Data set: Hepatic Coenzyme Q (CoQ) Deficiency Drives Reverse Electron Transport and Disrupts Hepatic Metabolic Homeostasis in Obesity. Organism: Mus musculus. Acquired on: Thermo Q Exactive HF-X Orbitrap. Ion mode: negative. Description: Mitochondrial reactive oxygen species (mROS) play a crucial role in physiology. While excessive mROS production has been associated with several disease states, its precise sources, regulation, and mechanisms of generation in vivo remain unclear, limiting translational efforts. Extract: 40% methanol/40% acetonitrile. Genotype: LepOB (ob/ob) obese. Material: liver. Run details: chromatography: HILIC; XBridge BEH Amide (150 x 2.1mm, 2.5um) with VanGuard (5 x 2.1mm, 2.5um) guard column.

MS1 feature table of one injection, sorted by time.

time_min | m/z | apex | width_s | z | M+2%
3.23 | 144.976 | 2.5e4 | 25 | - | -
3.23 | 216.924 | 2.3e4 | 25 | - | -
3.23 | 410.988 | 2.2e4 | 26 | - | -
3.23 | 140.956 | 1.9e4 | 23 | - | -
3.23 | 203.854 | 1.9e4 | 27 | - | -
3.23 | 224.024 | 1.8e4 | 79 | - | -
3.23 | 336.776 | 1.4e4 | 29 | - | -
3.23 | 256.809 | 1.4e4 | 25 | - | -
3.26 | 162.042 | 7.4e4 | 7 | - | -
3.26 | 263.013 | 5.0e4 | 27 | - | -
3.26 | 96.978 | 2.6e4 | 32 | - | -
3.26 | 386.921 | 1.9e4 | 25 | - | -
3.26 | 246.848 | 1.4e4 | 30 | - | -
3.26 | 356.955 | 1.4e4 | 25 | - | -
3.28 | 176.984 | 8.7e4 | 30 | - | -
3.28 | 173.958 | 6.3e4 | 35 | - | -
3.28 | 328.984 | 5.0e4 | 27 | - | -
3.28 | 404.971 | 3.6e4 | 29 | - | -
3.30 | 103.957 | 1.3e5 | 27 | - | -
3.30 | 322.968 | 5.4e4 | 27 | - | -
3.30 | 240.964 | 3.8e4 | 29 | 1 | -
3.30 | 349.077 | 3.3e4 | 5 | - | -
3.30 | 456.995 | 2.5e4 | 35 | - | -
3.30 | 444.963 | 2.4e4 | 23 | - | -
3.30 | 310.935 | 2.3e4 | 27 | - | -
3.30 | 134.779 | 1.9e4 | 22 | - | -
3.30 | 135.031 | 1.5e4 | 11 | - | -
3.30 | 114.936 | 1.2e4 | 31 | - | -
3.30 | 427.019 | 1.2e4 | 16 | - | -
3.33 | 116.918 | 3.7e4 | 33 | - | -
3.33 | 280.957 | 3.3e4 | 26 | - | -
3.33 | 368.977 | 2.4e4 | 26 | - | -
3.33 | 143.916 | 2.2e4 | 25 | - | -
3.33 | 134.951 | 1.9e4 | 18 | - | -
3.33 | 132.952 | 1.8e4 | 16 | - | -
3.33 | 192.912 | 1.3e4 | 51 | - | -
3.35 | 181.010 | 1.4e5 | 27 | - | -
3.35 | 114.921 | 1.3e5 | 29 | - | -
3.35 | 256.996 | 1.3e5 | 29 | 1 | -
3.35 | 178.944 | 1.3e5 | 34 | - | -
3.35 | 381.009 | 1.2e5 | 34 | 1 | -
3.35 | 246.981 | 1.1e5 | 27 | - | -
3.35 | 179.919 | 1.1e5 | 31 | - | -
3.35 | 305.023 | 1.0e5 | 77 | 1 | -
3.35 | 338.999 | 9.4e4 | 29 | 1 | -
3.35 | 204.971 | 8.9e4 | 26 | - | -
3.35 | 136.967 | 8.1e4 | 55 | - | -
3.35 | 175.025 | 6.1e4 | 7 | - | -
3.35 | 421.002 | 6.0e4 | 26 | - | -
3.35 | 127.001 | 5.7e4 | 27 | - | -
3.35 | 132.982 | 5.7e4 | 38 | - | -
3.35 | 181.917 | 5.1e4 | 20 | - | -
3.35 | 270.943 | 5.0e4 | 26 | - | -
3.35 | 286.974 | 4.8e4 | 27 | - | -
3.35 | 182.922 | 4.7e4 | 45 | - | -
3.35 | 180.943 | 4.4e4 | 31 | - | -
3.35 | 345.016 | 4.2e4 | 27 | - | -
3.35 | 362.960 | 3.8e4 | 26 | - | -
3.35 | 95.980 | 3.8e4 | 29 | - | -
3.35 | 162.960 | 3.1e4 | 26 | - | -
3.35 | 100.986 | 3.0e4 | 25 | - | -
3.35 | 352.946 | 2.9e4 | 26 | - | -
3.35 | 486.974 | 2.6e4 | 26 | - | -
3.35 | 346.929 | 2.6e4 | 27 | - | -
3.35 | 414.985 | 2.5e4 | 16 | - | -
3.35 | 332.982 | 2.4e4 | 29 | - | -
3.35 | 114.934 | 2.3e4 | 83 | - | -
3.35 | 416.976 | 2.1e4 | 27 | - | -
3.35 | 428.932 | 1.9e4 | 29 | - | -
3.35 | 434.949 | 1.9e4 | 20 | - | -
3.35 | 202.988 | 1.6e4 | 23 | - | -
3.35 | 714.899 | 1.6e4 | 8 | - | -
3.35 | 236.992 | 1.5e4 | 37 | - | -
3.35 | 139.916 | 1.5e4 | 18 | - | -
3.35 | 132.812 | 1.4e4 | 34 | - | -
3.35 | 192.879 | 1.3e4 | 20 | - | -
3.35 | 336.964 | 1.3e4 | 34 | - | -
3.35 | 398.954 | 1.2e4 | 25 | - | -
3.38 | 180.924 | 1.2e5 | 55 | - | -
3.38 | 114.920 | 8.8e4 | 30 | - | -
3.38 | 374.992 | 7.9e4 | 72 | - | -
3.38 | 138.965 | 3.8e4 | 30 | - | -
3.38 | 387.026 | 3.2e4 | 67 | - | -
3.38 | 188.940 | 3.1e4 | 27 | - | -
3.38 | 135.929 | 2.2e4 | 33 | - | -
3.38 | 258.987 | 2.1e4 | 27 | - | -
3.38 | 217.061 | 2.0e4 | 29 | - | -
3.38 | 270.849 | 1.6e4 | 11 | - | -
3.38 | 120.017 | 1.5e4 | 23 | - | -
3.38 | 480.957 | 1.5e4 | 19 | - | -
3.38 | 90.971 | 1.3e4 | 36 | - | -
3.40 | 141.047 | 4.6e4 | 29 | - | -
3.40 | 182.922 | 4.3e4 | 38 | - | -
3.40 | 134.894 | 3.0e4 | 26 | - | -
3.42 | 357.016 | 1.5e4 | 15 | - | -
3.44 | 268.996 | 5.1e4 | 14 | - | -
3.44 | 286.819 | 3.5e4 | 8 | - | -
3.44 | 293.023 | 2.1e4 | 14 | - | -
3.44 | 226.985 | 1.5e4 | 16 | - | -
3.46 | 142.999 | 1.4e5 | 7 | - | -
3.46 | 210.967 | 1.2e5 | 12 | - | -
3.46 | 171.947 | 1.2e5 | 11 | - | -
3.46 | 211.020 | 1.1e5 | 7 | - | -
3.46 | 299.900 | 8.3e4 | 12 | - | -
3.46 | 87.045 | 7.3e4 | 61 | - | -
3.46 | 212.966 | 6.7e4 | 11 | - | -
3.46 | 219.007 | 6.7e4 | 78 | - | -
3.46 | 335.034 | 5.8e4 | 11 | - | -
3.46 | 463.012 | 4.3e4 | 32 | - | -
3.46 | 350.999 | 3.9e4 | 14 | - | -
3.46 | 193.010 | 3.5e4 | 12 | - | -
3.46 | 92.977 | 3.2e4 | 31 | - | -
3.46 | 276.992 | 3.2e4 | 14 | - | -
3.46 | 135.971 | 2.9e4 | 13 | - | -
3.46 | 389.006 | 2.8e4 | 9 | - | -
3.46 | 433.002 | 2.7e4 | 8 | - | -
3.46 | 284.821 | 2.7e4 | 14 | - | -
3.46 | 428.112 | 2.6e4 | 7 | - | -
3.46 | 145.051 | 2.5e4 | 7 | - | -
3.46 | 234.981 | 2.5e4 | 7 | - | -
3.46 | 440.998 | 2.4e4 | 8 | - | -
3.46 | 184.919 | 2.3e4 | 28 | - | -
3.46 | 119.062 | 2.3e4 | 48 | - | -
3.46 | 358.995 | 2.3e4 | 14 | - | -
3.46 | 148.991 | 2.2e4 | 11 | - | -
3.46 | 84.009 | 2.0e4 | 33 | - | -
3.46 | 288.817 | 2.0e4 | 12 | - | -
3.46 | 255.770 | 2.0e4 | 9 | - | -
3.46 | 180.813 | 2.0e4 | 50 | - | -
3.46 | 426.985 | 1.9e4 | 8 | - | -
3.46 | 280.068 | 1.8e4 | 5 | - | -
3.46 | 233.002 | 1.8e4 | 12 | - | -
3.46 | 235.954 | 1.7e4 | 14 | - | -
3.46 | 94.975 | 1.6e4 | 34 | - | -
3.46 | 224.993 | 1.6e4 | 42 | - | -
3.46 | 298.974 | 1.5e4 | 11 | - | -
3.46 | 144.982 | 1.4e4 | 12 | - | -
3.46 | 212.075 | 1.2e4 | 33 | - | -
3.49 | 329.911 | 1.5e5 | 7 | - | -
3.49 | 87.009 | 1.4e5 | 9 | - | -
3.49 | 313.052 | 1.3e5 | 7 | - | -
3.49 | 331.909 | 1.2e5 | 9 | - | -
3.49 | 243.968 | 1.2e5 | 7 | - | -
3.49 | 241.031 | 1.2e5 | 8 | - | -
3.49 | 253.031 | 1.1e5 | 11 | - | -
3.49 | 209.929 | 1.0e5 | 9 | - | -
3.49 | 411.020 | 1.0e5 | 9 | - | -
3.49 | 179.955 | 1.0e5 | 9 | - | -
3.49 | 359.027 | 9.7e4 | 8 | - | -
3.49 | 307.035 | 9.7e4 | 7 | - | -
3.49 | 146.983 | 9.6e4 | 12 | - | -
3.49 | 389.038 | 9.4e4 | 7 | - | -
3.49 | 441.030 | 9.1e4 | 7 | - | -
3.49 | 186.046 | 8.6e4 | 7 | - | -
3.49 | 395.055 | 7.1e4 | 5 | - | -
3.49 | 283.041 | 7.0e4 | 9 | - | -
3.49 | 178.816 | 6.2e4 | 83 | - | -
3.49 | 471.041 | 5.3e4 | 7 | - | -
3.49 | 179.056 | 5.2e4 | 7 | - | -
3.49 | 211.928 | 5.1e4 | 9 | - | -
3.49 | 365.044 | 4.5e4 | 9 | - | -
3.49 | 425.065 | 4.3e4 | 4 | - | -
3.49 | 205.003 | 4.2e4 | 9 | - | -
3.49 | 148.980 | 4.0e4 | 8 | - | -
3.49 | 493.023 | 3.7e4 | 8 | - | -
3.49 | 235.014 | 3.6e4 | 7 | - | -
3.49 | 99.926 | 3.4e4 | 9 | - | -
3.49 | 333.907 | 3.2e4 | 7 | - | -
3.49 | 275.013 | 3.2e4 | 14 | - | -
3.49 | 447.047 | 3.1e4 | 7 | - | -
3.49 | 185.012 | 3.0e4 | 11 | - | -
3.49 | 245.002 | 2.4e4 | 9 | - | -
3.49 | 419.016 | 2.4e4 | 5 | - | -
3.49 | 263.040 | 2.4e4 | 9 | - | -
3.49 | 236.977 | 2.3e4 | 9 | - | -
3.49 | 405.003 | 2.0e4 | 11 | - | -
3.49 | 227.060 | 2.0e4 | 8 | - | -
3.49 | 435.013 | 2.0e4 | 8 | - | -
3.49 | 320.988 | 1.8e4 | 9 | - | -
3.49 | 231.036 | 1.7e4 | 11 | - | -
3.49 | 206.994 | 1.6e4 | 7 | - | -
3.49 | 155.033 | 1.5e4 | 53 | - | -
3.49 | 253.772 | 1.5e4 | 5 | - | -
3.49 | 276.714 | 1.3e4 | 18 | - | -
3.49 | 168.957 | 1.2e4 | 14 | - | -
3.51 | 215.054 | 1.4e5 | 9 | - | -
3.51 | 174.002 | 4.7e4 | 11 | - | -
3.51 | 307.002 | 4.4e4 | 8 | - | -
3.51 | 89.233 | 3.6e4 | 9 | - | -
3.51 | 523.033 | 3.5e4 | 8 | - | -
3.51 | 262.990 | 3.3e4 | 15 | - | -
3.51 | 140.987 | 3.3e4 | 24 | - | -
3.51 | 88.817 | 3.2e4 | 8 | - | -
3.51 | 141.048 | 3.1e4 | 31 | - | -
3.51 | 417.037 | 3.0e4 | 9 | - | -
3.51 | 419.048 | 2.8e4 | 7 | - | -
3.51 | 281.849 | 2.7e4 | 9 | - | -
3.51 | 323.034 | 2.4e4 | 7 | - | -
3.51 | 553.043 | 1.9e4 | 7 | - | -
3.51 | 303.897 | 1.9e4 | 11 | - | -
